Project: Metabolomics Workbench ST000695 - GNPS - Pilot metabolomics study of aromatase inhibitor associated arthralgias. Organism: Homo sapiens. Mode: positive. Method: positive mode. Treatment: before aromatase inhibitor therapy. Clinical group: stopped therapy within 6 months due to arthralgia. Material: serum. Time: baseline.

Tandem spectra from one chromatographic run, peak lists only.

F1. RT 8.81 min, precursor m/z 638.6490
638.6423 53
621.3093 4
620.6263 100
619.6219 2
618.6171 2
603.5286 3
602.6157 9
590.6166 2
509.1850 1
340.3574 2
339.2913 1
298.3114 3
284.2899 1
283.2847 2
282.2765 1
280.3040 1
266.2751 4
265.2725 12
264.2690 7
252.2659 2
251.2563 4
250.2527 3

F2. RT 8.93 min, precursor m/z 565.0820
565.0836 8
371.0544 100
353.0457 3
329.0091 13
310.9961 5
294.9997 1
268.9514 2
195.0356 23
116.9692 2

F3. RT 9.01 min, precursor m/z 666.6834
666.6773 100
649.6000 1
649.4004 2
649.3078 5
648.6555 28
648.6140 2
648.5956 1
631.6754 1
631.5920 2
631.5459 2
631.3828 2
630.6497 9
621.3217 2
607.5751 8
607.5471 2
590.6298 2
369.3519 19
311.3009 5
298.3070 3
296.2906 1
280.2874 3
279.2918 1
268.2926 1
266.2806 1
264.2626 2
243.2112 1
155.0682 1
59.0634 11

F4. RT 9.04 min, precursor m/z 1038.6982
1038.6837 20
1021.8374 13
1021.8006 6
1003.7756 7
1003.7275 3
985.7827 13
985.7465 8
844.7472 8
844.7177 16
844.6775 11
844.6533 5
844.5491 3
843.7433 3
838.7053 6
837.6891 3
756.5513 9
673.6198 2
672.6128 2
616.5602 4
614.5470 2
389.0653 100
371.0533 78
310.3082 7
308.2969 6
282.2787 3
195.0349 55
184.0719 4
116.9702 4

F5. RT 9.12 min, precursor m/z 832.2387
832.2388 100
829.7210 1
829.0220 1
815.1868 1
773.5162 1
649.5140 2
599.5022 1
577.1218 4
520.4351 1
519.4322 1
503.1120 4
489.0449 1
429.0887 4
415.0411 3
400.9803 3
359.0387 1
355.0698 20
341.0142 3
326.9695 1
299.0571 1
281.0526 8
267.0031 1
239.0980 1
225.0440 1
221.0883 2
185.0743 1
184.0726 7
147.0626 1

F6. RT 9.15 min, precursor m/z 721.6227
719.3735 8
719.1824 11
704.5947 11
686.6293 19
686.5992 11
676.6754 13
658.6512 39
622.6412 45
622.6054 8
580.5343 87
579.5438 10
370.3531 10
369.3556 8
264.2653 5
185.0777 12
184.0765 32
59.0638 100

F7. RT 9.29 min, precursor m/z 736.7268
736.7206 100
719.6129 9
719.5757 17
719.5375 6
719.5023 10
718.7228 14
718.6823 6
701.5983 8
701.5731 27
660.6612 7
575.5043 27
549.4696 12
547.4730 44
521.4570 22
519.4440 43
519.4236 8
493.4252 23
491.4138 37
491.3929 9
465.3885 46
463.3784 37
452.4143 5
449.2943 11
439.3753 76
437.3630 15
178.9949 5
59.0701 6
59.0629 9

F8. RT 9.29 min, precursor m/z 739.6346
739.6368 100
721.7311 6
704.5792 6
702.3669 12
681.6247 11
680.6107 51
369.3525 4
80.9508 3
59.0621 6

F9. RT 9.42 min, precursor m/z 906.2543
906.2579 100
889.2587 1
651.1442 1
503.1161 2
429.0885 16
415.0334 1
359.0327 1
355.0717 12
341.0183 4
299.0662 1
295.1030 1
281.0520 3
221.0841 3
207.0331 1
184.0718 1

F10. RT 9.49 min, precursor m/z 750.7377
750.7331 100
732.7187 25
709.3801 7
651.6792 4
575.5127 3
575.4869 4
568.5724 3
561.4916 4
550.5336 3
549.4871 5
540.5358 3
535.4735 7
535.4530 4
533.4451 3
522.5187 12
521.4531 3
512.5047 4
507.4387 15
504.5039 3
494.4858 5
493.4272 10
491.4116 7
479.4097 19
477.3807 5
453.3910 10
451.3752 11
308.3001 3
59.0623 6

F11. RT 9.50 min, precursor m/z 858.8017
858.7928 28
841.6879 24
823.6785 3
793.5636 1
775.5399 1
763.4980 1
613.4804 1
601.5218 1
599.4946 3
587.4652 3
575.5007 15
573.4835 6
571.4688 2
561.4536 1
559.4341 1
549.4851 27
547.4697 100
545.4522 3
313.2734 1
311.2581 2
277.2137 1
195.0349 6
184.0729 2
59.0627 2

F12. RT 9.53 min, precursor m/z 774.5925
757.6240 6
756.7286 32
756.7092 18
580.4505 6
520.5156 23
520.4937 3
518.4940 41
507.4420 3
500.4750 6
492.4855 28
490.4595 29
487.4735 6
473.3296 4
264.2710 14
262.2519 4
236.2529 3
236.2367 10
185.0718 11
184.0740 100
125.0020 4
111.0989 2

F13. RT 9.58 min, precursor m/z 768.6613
768.6626 100
751.6892 2
751.6435 26
751.6135 3
750.7156 8
627.5244 4
579.5444 4
579.5189 6
533.4398 3
531.4940 4
495.4181 4
465.4360 2
465.3634 2
437.4122 2
397.3026 2
369.3517 4
231.2065 2
219.1394 3
205.1953 2
205.1198 3
191.1087 9
184.0728 13
163.1461 2
161.1314 2
151.0772 6
149.1322 5
137.1354 3
95.0881 2

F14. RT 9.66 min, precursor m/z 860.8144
860.8071 100
857.9514 2
843.7562 2
843.6998 23
842.7448 2
825.8237 4
802.6639 3
802.6160 2
801.5259 2
615.4906 2
603.5331 8
601.5161 77
589.4883 4
589.4515 1
587.4634 7
575.4971 59
573.4864 95
563.4570 3
561.4518 5
551.5056 3
549.4858 18
547.4702 47
313.2737 2
263.2374 2
196.0388 3
195.0359 12
184.0733 3
59.0622 4

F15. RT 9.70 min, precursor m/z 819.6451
819.6400 100
802.7873 6
802.7578 17
802.6873 9
795.6516 3
784.7551 8
761.5856 17
602.5092 5
601.5115 4
600.5108 2
597.4786 2
576.5011 9
575.4958 7
574.4939 5
549.4900 3
548.4625 8
547.4614 9
546.4586 5
539.4152 3
522.5392 2
522.5214 3
522.4509 9
521.4501 14
521.4251 2
520.5117 2
520.4413 9
519.4357 5
184.0742 3

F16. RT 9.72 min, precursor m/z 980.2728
980.2709 100
977.1771 1
963.2638 1
962.8083 1
962.7733 1
944.7747 1
897.6756 2
786.5932 16
785.6512 1
785.5834 2
725.1651 1
571.4778 1
503.1056 10
503.0701 1
429.0887 13
415.0362 3
355.0681 9
341.0172 4
299.0618 3
295.1094 1
281.0507 5
280.1660 1
267.0033 1
221.0797 4
184.0705 2
147.0671 1

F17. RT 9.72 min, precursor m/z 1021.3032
1021.2993 100
1002.8990 2
1002.8597 14
985.9275 4
827.6797 2
195.0326 3
184.0754 5
59.0634 2

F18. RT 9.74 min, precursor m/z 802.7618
802.7708 38
784.7500 100
744.6071 4
744.5753 6
601.5214 14
589.5384 5
587.4919 4
575.4986 9
573.4796 10
563.5059 11
547.4708 11
546.5317 8
545.4581 6
535.4687 7
529.4286 4
528.5051 6
522.5272 13
520.5086 33
518.4792 8
505.4210 13
503.4100 11
502.4955 19
481.4211 5
264.2669 25
262.2528 4
236.2368 5
185.0761 5
184.0722 31

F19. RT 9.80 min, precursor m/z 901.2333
901.2255 100
883.7991 4
883.7227 2
883.7059 2
882.8226 8
865.8281 1
837.7806 1
613.9000 4
612.9122 1
612.8856 21
611.8787 1
601.5267 3
601.4954 1
599.5069 1
598.7743 4
597.8172 3
597.7845 6
597.7662 7
596.7703 24
595.7643 9
573.4830 2
573.4712 1
336.3012 1
254.3158 2
184.0718 4
59.0645 1

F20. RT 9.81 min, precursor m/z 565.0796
565.0790 1
371.0535 100
353.0429 5
329.0076 13
310.9998 2
268.9536 2
195.0353 21
184.8578 1
159.0126 1
152.9948 1
116.9684 2

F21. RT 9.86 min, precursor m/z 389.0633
389.0688 6
371.0563 18
329.0105 2
195.0369 100
152.9898 1
134.9790 4
116.9685 24

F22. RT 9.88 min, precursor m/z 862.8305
845.7175 10
844.8098 1
603.5348 30
591.4972 3
589.4767 3
577.5204 12
575.5034 100
573.4852 1
565.4927 1
563.4690 3
551.4975 1
549.4861 26
547.4698 6
59.0640 1

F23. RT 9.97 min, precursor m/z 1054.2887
1054.2932 100
1037.2568 2
859.7338 3
577.1216 4
503.1052 6
489.0647 1
429.0847 10
415.0339 2
400.9938 2
369.1125 1
355.0996 1
355.0699 13
341.0309 1
341.0130 1
299.0586 2
295.1079 1
281.0513 5
253.0900 5
239.0937 1
221.0861 6
207.0291 2
184.0706 1

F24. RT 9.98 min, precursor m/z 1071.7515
1071.7493 100
888.8026 2
877.7454 1
877.6826 1
849.6685 2
844.7437 2
823.6755 1
195.0355 90
134.9776 1
116.9683 4

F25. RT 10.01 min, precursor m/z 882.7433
882.7455 100
879.9047 1
865.7087 22
864.8163 4
847.6953 2
623.5053 1
611.5029 1
601.5181 3
599.5032 4
597.4869 10
589.5188 1
587.5021 12
585.4866 12
583.4731 2
573.4838 2
561.4819 2
535.4709 1
337.2739 1
261.2206 1
237.1115 1
199.0873 1
198.0844 3
197.0809 9
163.1476 1
149.1330 1
135.1159 1

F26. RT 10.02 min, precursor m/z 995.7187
995.7235 84
978.8392 1
978.7675 2
978.7238 1
900.7231 3
900.6976 2
849.7006 3
845.7368 2
801.6754 6
759.5982 1
674.5306 2
650.5211 13
649.5207 8
648.5094 5
647.5049 1
338.2897 1
195.0357 100
184.0778 1
152.9883 1
143.1163 1
116.9700 4

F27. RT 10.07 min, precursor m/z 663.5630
663.5682 42
661.3109 5
607.4120 4
607.3909 18
607.3671 1
551.3262 27
526.2184 3
495.2771 28
439.1978 3
369.3518 100
295.2160 3
287.2746 3
243.2064 4
195.0365 5
189.1652 1
161.1353 3
147.1170 4
135.1134 6

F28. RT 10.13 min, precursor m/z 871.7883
868.9522 7
854.7291 93
836.7178 14
626.5188 4
602.5205 18
601.5177 8
600.5057 71
599.5026 32
598.4907 70
597.4869 33
578.5213 10
577.5165 6
576.5056 88
575.5026 50
574.4899 100
573.4871 60
572.4751 33
571.4713 17
550.4901 24
549.4857 14
548.4736 4
339.2895 3
337.2740 5
313.2733 5
263.2367 4
262.2250 4
261.2210 8
243.2105 3

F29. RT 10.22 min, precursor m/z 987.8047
987.8093 100
984.7136 1
929.7667 1
928.7277 1
928.6893 2
927.7620 3
927.6943 64
927.6453 1
924.7085 1
902.7531 2
902.7112 3
872.7766 5
867.6543 2
853.7021 2
851.7120 1
847.7728 1
825.6823 1
625.5107 1
601.5141 5
599.4924 1
575.5030 7
573.4874 3
549.4767 1
547.4680 1
197.0462 1
195.0431 2
132.1043 2
59.0639 4

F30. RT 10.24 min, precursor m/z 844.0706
826.7939 100
786.5967 22
785.5620 16
600.5065 5
573.4802 19
572.5664 32
547.4787 18
546.5640 62
545.4550 9
544.5496 87
544.5310 33
518.5414 4
252.2702 9
250.2507 9
233.1900 18
184.0766 66

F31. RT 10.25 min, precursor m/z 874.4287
870.9706 1
857.7492 11
856.7471 27
839.7402 1
838.7352 3
604.5353 1
603.5254 7
602.5223 30
601.5148 24
600.5071 57
599.5037 21
579.5247 2
578.5215 7
577.5114 24
576.5065 100
575.5028 54
574.4917 33
573.4883 14
313.2744 1
264.2412 1
263.2369 3

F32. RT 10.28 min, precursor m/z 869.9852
852.8442 37
852.7162 12
811.6329 49
811.5918 36
598.6107 21
598.5853 47
578.5182 31
572.5728 31
570.5715 41
570.5533 10
549.4766 100
537.4763 59
250.2577 13

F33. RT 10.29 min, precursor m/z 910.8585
893.7524 36
892.8451 100
881.7536 4
651.5365 12
637.5163 10
630.6129 4
627.5363 3
625.5167 20
623.5034 10
613.5164 16
612.6086 15
611.5005 26
610.5872 3
603.5320 8
601.5138 26
599.4999 14
591.5300 4
589.5178 58
587.5026 7
577.5150 4
575.5028 5
563.5011 20
339.2920 5
337.2717 3
287.2360 5
269.2249 3
264.2675 9
262.2513 5

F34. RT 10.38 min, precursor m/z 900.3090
900.3119 8
883.7670 11
882.7630 68
881.8479 12
864.7499 6
628.5395 5
627.5260 7
626.5205 42
625.5211 14
604.5370 26
603.5326 17
602.5211 83
601.5161 49
600.5061 92
599.5032 41
598.4891 5
579.5253 9
578.5223 100
577.5176 56
576.5073 19
575.4986 11
340.2912 7
339.2880 10
313.2735 7
288.2406 5
287.2368 8
269.2275 6
203.1791 6

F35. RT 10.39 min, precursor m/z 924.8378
921.8289 5
907.7744 79
889.7632 6
653.5496 4
651.5345 82
629.5480 3
627.5348 30
625.5185 100
623.5050 3
603.5350 66
601.5193 32
599.5008 3
579.5246 2
578.5228 2
577.5192 72
575.5037 23
369.2792 2
339.2902 12
337.2743 2
315.2691 3
313.2563 17
295.2426 4
287.2375 5
269.2270 3
265.2534 3
215.1792 2
203.1796 3
201.1644 3

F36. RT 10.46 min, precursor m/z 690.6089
690.6089 45
371.3585 67
370.3549 100
369.3519 40
368.3350 1
288.2785 1
287.2813 1
257.2236 1
244.2143 2
243.2104 1
220.2130 1
215.1768 1
203.1786 2
175.1503 1
162.1306 1
161.1317 2
149.1328 1
148.1194 1
147.1164 1
136.1183 1
135.1163 1

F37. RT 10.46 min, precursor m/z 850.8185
848.0501 2
833.7468 6
815.7322 1
605.5403 12
604.5374 8
603.5331 2
579.5247 43
578.5212 37
577.5103 100
576.5060 77
575.5024 20
553.5084 23
552.5057 22
551.4945 70
550.4907 61
549.4858 20
314.2780 1
313.2728 1
239.2373 1

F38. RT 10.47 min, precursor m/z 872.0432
854.8687 24
854.8379 9
854.8051 12
854.7377 16
813.6724 23
605.5557 26
601.5168 14
600.6033 39
600.4917 24
598.5893 13
579.5139 36
578.5206 29
577.5160 100
576.5072 67
575.5164 25
575.4891 26
574.5858 10
573.4828 36
572.6119 10
572.5731 63
553.5035 44
552.4872 20
551.4955 54
550.4936 43
550.4639 17
549.4744 17
252.2576 11
250.2534 12

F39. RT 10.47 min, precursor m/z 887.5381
870.7654 46
869.8529 100
868.8475 46
628.5400 9
616.5417 9
614.5253 24
613.6129 13
613.5195 15
602.5239 57
601.5202 32
600.5110 45
599.4984 23
592.5397 18
591.5375 11
591.5189 10
590.5210 86
589.5173 65
588.5091 61
587.5006 39
586.5939 10
578.5229 18
577.5219 15
576.5069 11
575.5054 8
566.5185 19
565.5132 18
264.2704 13
262.2516 8

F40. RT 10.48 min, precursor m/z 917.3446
917.3433 97
914.3981 2
614.8940 7
613.8918 68
612.8842 100
611.8794 12
610.8961 1

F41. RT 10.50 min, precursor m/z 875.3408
871.9763 1
858.7603 5
857.7583 10
839.7457 2
604.5375 4
603.5331 18
602.5226 26
601.5168 95
578.5212 22
577.5162 84
576.5064 27
575.5010 100
573.4863 1
339.2891 2
313.2729 2
265.2525 2
263.2368 3
245.2254 1
239.2368 1

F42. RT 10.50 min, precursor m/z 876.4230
872.9760 1
859.7629 5
858.7599 11
840.7509 2
605.5402 4
604.5363 15
603.5274 32
602.5224 95
601.5185 35
579.5247 20
578.5217 81
577.5151 61
576.5065 100
575.5032 45
574.4922 1
340.2921 1
339.2888 2
314.2772 1
313.2736 1
266.2563 1
265.2518 2
264.2404 2
263.2367 3
239.2361 1

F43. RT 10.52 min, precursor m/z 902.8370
899.9037 4
885.7801 39
867.7681 5
631.5581 2
629.5410 9
628.5367 6
627.5323 1
607.5540 2
606.5510 2
605.5400 64
604.5361 60
603.5248 100
602.5209 89
601.5154 41
600.5048 10
599.5002 3
579.5242 5
578.5212 6
577.5126 5
576.5045 2
575.4987 1
341.2977 1
340.2916 2
339.2888 2
266.2553 1
265.2509 2
264.2400 2
263.2362 2

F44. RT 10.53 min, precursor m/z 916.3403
916.3376 100
913.3976 1
614.8950 2
613.8892 18
612.8843 49
611.8777 54
610.8696 5
59.0627 1

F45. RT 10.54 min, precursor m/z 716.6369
699.5999 3
371.3578 59
370.3549 100
369.3514 47
288.2760 2
287.2703 1
260.2442 1
259.2409 1
258.2304 1
244.2141 1
243.2105 2
233.2257 1
175.1488 1
162.1343 1
161.1309 3
149.1308 1
148.1194 1
147.1173 2
135.1166 2

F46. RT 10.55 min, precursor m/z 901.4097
884.7756 8
883.7737 11
866.7653 1
865.7637 2
628.5368 3
627.5350 8
605.5504 2
604.5383 19
603.5342 60
602.5230 31
601.5184 100
600.5039 3
599.5021 8
578.5217 3
577.5183 10
575.5027 2
339.2892 3
265.2526 2
263.2368 2

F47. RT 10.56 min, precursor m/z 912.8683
905.7534 4
895.7701 22
894.8617 100
639.5347 5
632.6304 37
630.6155 19
628.6037 5
627.5332 7
625.5167 18
615.5330 12
614.6198 14
613.5173 23
612.6077 6
611.5057 5
609.8655 4
608.8538 4
603.5311 8
601.5185 5
599.4989 7
591.5347 70
589.5159 9
565.5180 5
339.2890 4
287.2368 7
269.2263 4
264.2677 17
262.2521 4
203.1790 4

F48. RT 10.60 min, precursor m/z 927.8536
924.8250 3
910.7921 90
909.8812 9
892.7853 9
654.5533 50
653.5483 22
630.5506 22
629.5510 10
628.5372 100
627.5333 50
626.5201 23
625.5202 11
606.5530 36
605.5470 21
604.5371 81
603.5322 40
602.5248 11
601.5175 6
600.5084 4
578.5209 48
577.5167 30
340.2928 5
339.2905 10
316.2726 4
315.2684 7
289.2539 5
287.2360 4
203.1794 4

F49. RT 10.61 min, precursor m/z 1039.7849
1004.7786 23
986.7769 17
986.7262 9
979.6786 6
957.7828 3
882.7835 13
882.7579 7
881.7992 4
881.7785 30
881.7504 92
877.8491 3
877.8195 31
877.7966 6
877.7743 9
877.7374 3
876.8017 13
855.7621 3
851.7834 23
604.5409 7
604.5243 4
578.5472 6
578.5210 5
577.5270 14
195.0354 100
184.0726 13
180.0987 8
116.9675 5

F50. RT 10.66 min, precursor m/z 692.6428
675.6002 2
371.3586 60
370.3556 100
369.3517 42
369.1752 1
288.2769 1
260.2458 1
259.2413 1
258.2301 1
245.2199 1
244.2159 2
243.2112 1
175.1493 1
162.1350 2
161.1328 2
148.1194 2
147.1178 2
135.1170 1

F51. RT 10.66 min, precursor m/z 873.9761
856.8384 77
856.7933 7
856.7667 24
856.7336 38
815.6914 20
602.5453 12
602.5065 30
601.5119 7
600.5015 75
599.5036 12
599.4774 6
578.5372 28
578.5073 27
576.6406 6
576.6185 9
576.5063 100
575.4984 82
574.5932 67
574.4884 59
573.4993 25
370.3526 11
366.3722 9
266.2706 4
264.2379 9
252.2684 27
184.0775 10
